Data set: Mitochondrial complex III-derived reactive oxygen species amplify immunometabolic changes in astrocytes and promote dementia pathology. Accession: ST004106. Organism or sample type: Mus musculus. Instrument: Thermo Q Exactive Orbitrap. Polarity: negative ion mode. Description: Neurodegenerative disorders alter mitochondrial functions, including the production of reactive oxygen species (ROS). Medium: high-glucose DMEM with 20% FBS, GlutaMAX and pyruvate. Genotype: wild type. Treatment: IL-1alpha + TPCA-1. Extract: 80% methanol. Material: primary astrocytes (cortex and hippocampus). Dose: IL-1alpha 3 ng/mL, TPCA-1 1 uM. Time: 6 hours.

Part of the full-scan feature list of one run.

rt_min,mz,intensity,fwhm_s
15.17,338.048,4.0e4,22
15.17,396.895,4.0e4,51
15.17,404.053,3.4e4,64
15.17,308.057,3.1e4,99
15.17,256.950,2.8e4,49
15.17,418.877,2.8e4,30
15.19,422.087,3.1e5,13
15.19,432.970,1.5e5,17
15.19,244.997,1.3e5,14
15.19,356.861,6.6e4,76
15.19,530.947,3.0e4,14
15.19,304.078,2.8e4,8
15.19,230.151,2.8e4,20
15.21,394.906,2.8e4,42
15.24,410.880,8.0e4,78
15.24,304.188,5.5e4,21
15.24,353.004,3.1e4,17
15.24,342.966,3.1e4,47
15.24,128.040,3.1e4,45
15.26,320.984,2.8e4,42
15.28,191.012,1.5e5,40
15.28,370.020,4.5e4,18
15.28,178.884,2.9e4,69
15.30,485.198,3.3e4,27
15.30,137.940,3.2e4,62
15.30,358.940,2.9e4,48
15.30,191.090,2.7e4,30
15.32,334.879,1.1e5,52
15.32,190.018,3.3e4,87
15.32,132.868,2.9e4,30
15.34,191.016,3.0e5,28
15.34,264.952,1.9e5,59
15.34,314.880,1.8e5,29
15.34,464.098,8.1e4,14
15.34,543.967,7.1e4,21
15.34,324.918,3.1e4,31
15.37,236.902,1.1e5,36
15.37,663.910,7.6e4,18
15.37,761.888,4.0e4,19
15.37,440.415,2.9e4,12
15.39,641.929,1.4e5,16
15.39,154.965,8.0e4,20
15.39,175.946,6.6e4,40
15.39,374.846,3.0e4,16
15.39,783.871,2.9e4,10
15.39,262.962,2.7e4,29
15.41,603.974,3.2e5,18
15.41,274.872,1.1e5,27
15.41,320.461,7.6e4,17
15.41,302.482,6.8e4,17
15.41,739.906,5.3e4,18
15.43,442.017,1.8e5,19
15.43,272.471,1.1e5,18
15.43,625.956,5.0e4,17
15.43,196.950,4.5e4,62
15.43,255.913,4.2e4,36
15.43,348.912,3.7e4,27
15.43,619.960,3.0e4,14
15.43,256.910,2.8e4,25
15.45,234.913,1.5e5,54
15.45,386.033,6.0e4,16
15.45,193.952,3.6e4,62
15.45,272.924,3.4e4,33
15.45,299.002,3.0e4,53
15.47,252.924,3.3e5,43
15.47,312.891,8.7e4,32
15.47,330.901,7.8e4,26
15.47,136.991,5.6e4,300
15.50,323.146,1.5e5,26
15.50,421.123,3.9e4,27
15.50,253.924,3.2e4,51
15.50,360.970,3.1e4,27
15.52,262.039,8.1e4,15
15.54,145.090,3.2e4,19
15.56,202.029,3.4e4,10
15.56,116.983,3.2e4,37
15.56,121.040,3.0e4,25
15.56,168.991,2.9e4,14
15.56,72.009,2.7e4,181
15.62,191.012,1.2e5,23
15.62,414.859,3.5e4,15
15.62,160.892,3.4e4,14
15.62,690.058,3.4e4,19
15.64,147.030,3.7e5,20
15.64,234.872,5.2e4,20
15.67,242.873,3.8e4,19
15.67,460.998,3.6e4,28
15.69,240.871,9.2e4,18
15.69,307.080,6.2e4,87
15.69,237.871,5.9e4,18
15.69,162.893,4.3e4,20
15.69,236.870,4.0e4,16
15.69,239.871,3.8e4,21
15.69,215.033,3.4e4,58
15.69,162.041,3.3e4,70
15.69,156.895,2.8e4,11
15.69,476.820,2.7e4,67
15.71,159.965,4.5e4,54
15.71,482.980,4.3e4,28
15.71,458.947,3.5e4,28
